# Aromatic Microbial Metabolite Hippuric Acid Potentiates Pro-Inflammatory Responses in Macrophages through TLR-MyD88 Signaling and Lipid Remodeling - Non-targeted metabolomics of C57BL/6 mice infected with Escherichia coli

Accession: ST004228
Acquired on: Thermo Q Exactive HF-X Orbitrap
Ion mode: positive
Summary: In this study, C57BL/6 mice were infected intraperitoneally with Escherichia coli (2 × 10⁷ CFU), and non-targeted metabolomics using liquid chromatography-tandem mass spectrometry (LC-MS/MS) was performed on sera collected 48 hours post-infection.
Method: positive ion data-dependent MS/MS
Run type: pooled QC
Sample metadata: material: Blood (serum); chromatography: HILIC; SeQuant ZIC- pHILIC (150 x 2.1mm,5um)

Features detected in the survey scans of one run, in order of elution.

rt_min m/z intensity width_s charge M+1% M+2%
3.05 436.161 4.4e5 13 1 31 -
3.06 192.066 9.7e5 9 - - -
3.06 146.060 5.6e5 11 - - -
3.06 213.107 4.7e5 11 - - -
3.06 302.124 4.4e5 9 - - -
3.06 72.081 3.7e5 87 - - -
3.08 104.071 4.1e6 4 - - -
3.08 190.108 1.7e6 112 - - -
3.08 55.148 1.4e6 14 - - -
3.11 132.066 1.1e6 14 - - -
3.11 314.342 7.2e5 27 - - -
3.11 176.038 3.0e5 11 - - -
3.12 382.272 4.9e5 20 - - -
3.14 141.114 3.3e6 20 - - -
3.17 192.160 5.3e6 8 - - -
3.17 90.055 4.0e5 26 - - -
3.18 114.092 4.5e6 21 - - -
3.18 136.076 4.1e5 18 - - -
3.20 104.107 4.0e6 34 - - -
3.22 151.097 6.5e6 16 - - -
3.22 195.123 6.0e6 36 - - -
3.22 88.076 2.9e6 140 - - -
3.22 224.092 1.1e6 13 1 17 -
3.22 269.150 8.6e5 12 - - -
3.22 377.210 7.3e5 10 - - -
3.22 304.212 4.3e5 12 - - -
3.22 220.124 3.3e5 9 - - -
3.24 246.171 5.0e6 17 - - -
3.24 332.152 3.5e5 10 - - -
3.27 113.108 5.6e6 13 1 6 -
3.27 202.108 2.6e6 18 - - -
3.27 265.176 2.3e6 17 1 12 -
3.27 184.097 1.0e6 17 - - -
3.27 242.100 7.6e5 18 - - -
3.27 55.029 5.1e5 18 - - -
3.27 231.144 4.6e5 37 - - -
3.27 55.029 4.4e5 16 - - -
3.28 123.056 5.1e6 36 - - -
3.28 247.174 5.2e5 16 - - -
3.28 213.091 4.5e5 14 - - -
3.28 168.033 3.6e5 15 - - -
3.28 240.072 3.3e5 14 - - -
3.31 99.044 3.8e5 13 - - -
3.35 171.113 4.3e6 18 - - -
3.35 141.114 3.8e6 17 - - -
3.35 113.035 1.6e6 12 - - -
3.35 137.046 5.2e5 14 - - -
3.37 194.085 5.5e6 45 - - -
3.37 149.024 5.0e6 7 - - -
3.37 168.124 4.5e6 21 - - -
3.37 363.194 4.0e5 18 - - -
3.38 113.108 5.5e6 5 - - -
3.40 139.123 6.2e6 26 - - -
3.40 74.060 3.9e5 21 - - -
3.40 285.201 3.7e5 95 - - -
3.42 280.155 4.2e5 17 - - -
3.44 139.123 6.3e6 34 - - -
3.44 153.066 6.2e6 13 - - -
3.44 113.108 5.1e6 13 - - -
3.44 173.067 2.7e6 13 1 5 -
3.44 250.152 1.6e6 13 1 8 -
3.44 224.129 1.1e6 122 1 18 -
3.44 130.062 4.1e5 12 - - -
3.47 286.104 4.1e5 13 - - -
3.50 154.062 5.2e5 12 - - -
3.52 171.077 3.0e6 23 - - -
3.52 112.051 3.2e5 15 - - -
3.55 146.082 9.2e5 23 - - -
3.57 171.150 5.6e6 29 - - -
3.57 284.197 2.2e6 99 - - -
3.57 240.102 8.1e5 17 1 16 -
3.61 151.062 7.1e5 15 - - -
3.61 212.103 4.2e5 39 - - -
3.64 168.124 4.4e6 15 - - -
3.64 150.113 4.1e5 19 - - -
3.64 283.104 3.3e5 16 - - -
3.65 160.134 7.0e5 47 - - -
3.65 172.153 4.9e5 27 - - -
3.67 245.150 3.6e5 66 - - -
3.72 113.108 5.1e6 40 - - -
3.72 194.085 4.9e6 9 - - -
3.78 195.123 5.1e6 9 - - -
3.78 194.085 4.9e6 4 - - -
3.78 153.066 4.9e6 15 - - -
3.78 132.066 4.6e6 12 1 5 -
3.78 171.113 4.4e6 22 - - -
3.78 168.124 4.4e6 10 - - -
3.78 141.114 4.1e6 27 - - -
3.78 114.055 2.6e6 13 1 5 -
3.78 377.146 4.5e5 18 - - -
3.78 177.124 4.1e5 11 - - -
3.80 245.096 3.6e5 11 - - -
3.81 139.043 6.8e5 18 - - -
3.84 173.081 7.2e5 111 - - -
3.84 85.029 4.3e5 20 - - -
3.84 212.103 3.9e5 25 - - -
3.87 104.071 6.0e6 102 - - -
3.87 114.092 4.3e6 41 - - -
3.88 135.102 5.1e6 93 - - -
3.88 111.092 1.1e6 183 - - -
3.88 251.078 5.1e5 13 - - -
3.88 111.056 3.2e5 95 - - -
3.90 194.085 5.9e6 11 - - -
3.90 139.051 3.8e6 16 1 6 -
3.90 122.082 7.6e5 104 - - -
3.90 257.114 5.2e5 17 - - -
3.91 104.107 4.5e6 34 - - -
3.91 137.046 6.8e5 15 - - -
3.94 118.087 5.0e6 28 - - -
3.96 114.067 5.8e6 4 - - -
3.98 116.107 1.4e6 29 - - -
4.00 74.097 6.2e6 21 - - -
4.00 214.091 1.3e6 108 - - -
4.00 215.140 4.6e5 13 - - -
4.00 195.088 3.9e5 105 - - -
4.01 257.153 8.9e5 84 1 8 -
4.03 268.105 2.8e6 16 1 10 -
4.07 162.077 4.8e6 15 1 5 -
4.07 207.135 1.1e6 13 1 9 -
4.08 194.085 5.1e6 3 - - -
4.08 112.051 8.3e5 18 - - -
4.08 136.062 6.1e5 16 - - -
4.08 258.109 4.1e5 16 - - -
4.10 95.061 1.1e6 19 - - -
4.11 168.124 4.2e6 21 - - -
4.11 324.217 5.5e5 119 - - -
4.14 194.085 5.2e6 35 - - -
4.14 186.077 7.3e5 15 - - -
4.16 139.123 5.8e6 19 - - -
4.16 114.091 4.1e6 6 - - -
4.17 258.171 2.4e6 15 1 12 -
4.17 210.134 9.1e5 24 - - -
4.19 304.249 4.7e5 176 1 18 -
4.19 345.088 4.6e5 19 - - -
4.23 227.126 5.9e6 6 - - -
4.23 194.049 8.7e5 22 - - -
4.24 149.024 5.3e6 51 - - -
4.24 104.107 3.2e6 4 - - -
4.26 115.064 2.1e6 8 - - -
4.26 118.050 9.4e5 19 - - -
4.27 181.053 1.1e6 19 - - -
4.27 325.155 7.2e5 17 - - -
4.27 212.103 3.5e5 9 - - -
4.28 149.024 5.6e6 31 - - -
4.30 137.081 1.7e6 4 - - -
4.30 114.056 6.9e5 13 - - -
4.30 136.049 6.6e5 21 - - -
4.30 114.074 3.7e5 9 - - -
4.33 74.097 5.4e6 28 - - -
4.33 141.114 4.2e6 6 - - -
4.33 317.100 6.1e5 18 - - -
4.33 114.077 5.8e5 4 - - -
4.33 226.111 3.4e5 20 - - -
4.34 114.064 1.6e6 12 - - -
4.34 114.070 8.0e5 8 - - -
4.34 146.118 6.8e5 23 - - -
4.34 114.057 6.5e5 14 - - -
4.34 114.060 4.3e5 4 - - -
4.34 193.088 3.1e5 10 - - -
4.36 137.081 6.4e6 3 - - -
4.36 113.108 4.4e6 29 - - -
4.36 104.107 4.4e6 16 - - -
4.36 114.076 6.6e5 11 - - -
4.36 101.041 3.2e5 13 - - -
4.37 151.097 6.5e6 85 - - -
4.37 195.123 5.2e6 50 - - -
4.37 114.069 1.8e6 11 1 9 -
4.37 210.115 1.5e6 12 - - -
4.37 238.146 6.8e5 10 - - -
4.37 114.057 4.7e5 9 - - -
4.39 139.123 5.6e6 36 - - -
4.39 282.172 5.4e6 16 1 14 -
4.39 135.102 4.6e6 6 - - -
4.39 157.134 1.2e6 235 - - -
4.39 281.176 1.1e6 16 1 13 72
4.39 191.078 5.9e5 16 - - -
4.39 114.070 5.4e5 6 - - -
4.39 209.119 4.2e5 11 - - -
4.39 143.082 3.2e5 130 - - -
4.39 242.114 3.0e5 22 - - -
4.40 426.232 7.5e5 14 - - -
4.43 101.060 2.4e6 6 - - -
4.44 126.067 1.2e6 20 - - -
4.44 430.172 3.4e5 25 - - -
4.47 138.055 1.5e6 22 1 8 -
4.49 135.102 4.6e6 51 - - -
4.49 254.141 2.9e6 15 - - -
4.49 237.115 1.6e6 15 1 8 -
4.49 236.118 4.1e5 15 - - -
4.49 425.236 3.5e5 15 - - -
4.49 111.056 3.1e5 14 - - -
4.50 182.139 4.0e6 18 1 8 -
4.50 253.145 6.6e5 16 - - -
4.50 259.096 6.1e5 12 - - -
4.50 280.157 4.1e5 23 - - -
4.52 71.049 1.3e6 15 - - -
4.52 297.171 3.1e5 14 - - -
4.54 255.144 3.3e5 20 - - -
4.56 104.107 4.6e6 4 - - -
4.56 280.144 1.1e6 14 1 9 40
